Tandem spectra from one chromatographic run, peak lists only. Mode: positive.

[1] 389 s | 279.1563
(279.156, 100)
(275.077, 14)
(259.960, 5)
(259.151, 7)
(255.982, 5)
(240.100, 6)
(219.139, 10)
(208.990, 7)
(194.084, 7)
(184.080, 5)

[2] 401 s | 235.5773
(233.073, 34)
(224.059, 27)
(215.067, 100)
(206.060, 24)
(201.070, 18)
(199.050, 17)
(190.040, 49)
(181.037, 30)
(157.013, 15)
(129.984, 16)

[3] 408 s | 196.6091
(194.057, 20)
(193.056, 43)
(192.982, 21)
(185.102, 17)
(182.056, 23)
(179.049, 24)
(174.974, 51)
(170.042, 100)
(161.036, 57)
(152.032, 37)

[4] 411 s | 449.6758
(449.677, 100)
(412.156, 9)
(385.154, 9)
(289.121, 12)
(282.110, 9)
(253.094, 8)
(177.031, 24)
(163.047, 9)
(130.048, 55)
(84.044, 22)

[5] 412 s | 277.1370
(277.136, 100)
(256.084, 3)
(234.951, 8)
(209.032, 3)
(206.977, 4)
(175.033, 3)
(167.021, 6)
(156.036, 25)
(149.012, 10)
(131.002, 6)

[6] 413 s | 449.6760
(449.674, 100)
(433.671, 14)
(400.838, 9)
(360.142, 11)
(244.054, 9)
(155.082, 10)
(140.022, 13)
(130.049, 59)
(84.043, 44)
(74.941, 12)

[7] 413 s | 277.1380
(277.138, 100)
(248.006, 5)
(240.931, 4)
(234.953, 7)
(156.036, 17)
(149.012, 8)
(131.001, 9)
(129.970, 5)
(99.986, 6)
(81.069, 8)

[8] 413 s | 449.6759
(449.678, 100)
(441.763, 21)
(441.161, 25)
(424.666, 16)
(373.018, 24)
(299.901, 17)
(246.093, 16)
(230.094, 16)
(130.047, 85)
(84.044, 39)

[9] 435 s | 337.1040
(337.104, 100)
(330.926, 7)
(308.910, 7)
(284.107, 7)
(267.959, 7)
(267.885, 6)
(203.913, 5)
(199.054, 6)
(151.107, 5)
(125.017, 6)

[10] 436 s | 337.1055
(337.108, 100)
(331.217, 10)
(330.906, 15)
(322.235, 10)
(320.889, 11)
(294.919, 21)
(281.907, 10)
(277.810, 13)
(275.962, 12)
(119.078, 11)

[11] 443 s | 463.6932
(463.690, 100)
(459.218, 29)
(426.678, 12)
(390.831, 11)
(383.154, 11)
(335.261, 24)
(252.100, 14)
(243.043, 13)
(130.049, 35)
(84.043, 24)

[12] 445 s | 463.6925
(463.694, 100)
(447.682, 13)
(336.260, 11)
(335.259, 76)
(285.104, 10)
(274.094, 10)
(261.211, 13)
(131.041, 9)
(130.049, 24)
(84.045, 16)

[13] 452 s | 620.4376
(620.430, 100)
(603.435, 12)
(603.399, 15)
(491.275, 12)
(416.478, 12)
(277.213, 14)
(261.877, 13)
(165.097, 15)
(147.079, 19)
(133.087, 15)

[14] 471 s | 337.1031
(337.101, 100)
(335.258, 10)
(335.214, 9)
(326.924, 10)
(312.933, 21)
(273.109, 9)
(266.150, 9)
(229.090, 9)
(213.920, 10)
(140.921, 9)

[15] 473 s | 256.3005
(256.300, 100)
(252.950, 48)
(244.075, 34)
(241.021, 20)
(234.937, 21)
(229.083, 21)
(229.048, 28)
(227.069, 52)
(215.064, 23)
(176.939, 23)

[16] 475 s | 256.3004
(256.299, 100)
(244.955, 31)
(243.065, 26)
(229.091, 28)
(229.053, 61)
(227.068, 25)
(223.023, 21)
(217.054, 31)
(190.000, 23)
(171.042, 22)

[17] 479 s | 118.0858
(118.086, 100)
(94.944, 8)

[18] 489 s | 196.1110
(193.052, 30)
(192.978, 16)
(179.050, 38)
(174.973, 62)
(173.042, 19)
(170.040, 100)
(167.068, 15)
(163.035, 17)
(161.036, 90)
(149.013, 26)

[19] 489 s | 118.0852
(118.086, 100)
(117.959, 5)
(117.935, 11)
(116.968, 8)

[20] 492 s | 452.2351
(452.237, 47)
(396.851, 14)
(361.082, 12)
(324.116, 38)
(286.106, 21)
(285.099, 100)
(244.100, 12)
(229.084, 12)
(197.006, 12)
(128.046, 23)

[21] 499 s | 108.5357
(105.038, 9)
(98.513, 100)
(98.013, 10)
(89.509, 15)

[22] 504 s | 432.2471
(432.249, 100)
(430.222, 10)
(429.327, 12)
(421.157, 12)
(374.156, 11)
(367.178, 38)
(365.180, 11)
(335.184, 15)
(293.137, 12)
(229.085, 20)

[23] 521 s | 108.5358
(98.013, 77)
(96.127, 24)
(96.056, 19)
(96.012, 26)
(87.004, 100)
(85.006, 32)
(77.999, 18)

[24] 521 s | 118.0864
(118.407, 4)
(118.085, 100)
(117.976, 9)
(117.956, 17)

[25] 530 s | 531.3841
(531.382, 100)
(465.820, 8)
(432.031, 9)
(407.858, 16)
(391.340, 8)
(376.805, 8)
(366.178, 8)
(359.797, 9)
(318.862, 8)
(199.141, 8)

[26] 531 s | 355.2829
(355.280, 100)
(293.162, 11)
(289.908, 8)
(288.919, 14)
(272.884, 9)
(263.880, 9)
(236.969, 7)
(234.895, 7)
(219.077, 7)
(90.974, 7)

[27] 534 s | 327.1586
(327.163, 100)
(310.889, 12)
(297.115, 24)
(285.100, 25)
(271.098, 28)
(263.904, 23)
(254.881, 12)
(239.066, 24)
(231.063, 16)
(82.984, 12)

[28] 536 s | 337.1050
(337.106, 100)
(326.855, 17)
(326.181, 11)
(325.016, 12)
(312.995, 10)
(306.915, 11)
(284.920, 11)
(281.069, 11)
(272.080, 10)
(151.114, 10)

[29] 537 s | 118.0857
(118.118, 9)
(118.086, 100)
(117.959, 4)
(116.976, 8)

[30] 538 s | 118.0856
(118.086, 100)
(115.525, 6)

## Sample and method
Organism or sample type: Citrus sinensis
Instrument: maXis 4G
Study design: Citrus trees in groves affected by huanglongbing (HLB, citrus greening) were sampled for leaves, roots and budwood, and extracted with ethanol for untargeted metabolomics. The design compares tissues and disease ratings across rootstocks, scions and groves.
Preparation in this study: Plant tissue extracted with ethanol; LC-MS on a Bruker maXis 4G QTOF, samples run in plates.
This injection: material: Leaf; health: Survivor; hlb disease rating: 2.5; strain: Ruby Red; genotype: rootstock: 897 (Cleo x Flying Dragon Trifoliate)
Data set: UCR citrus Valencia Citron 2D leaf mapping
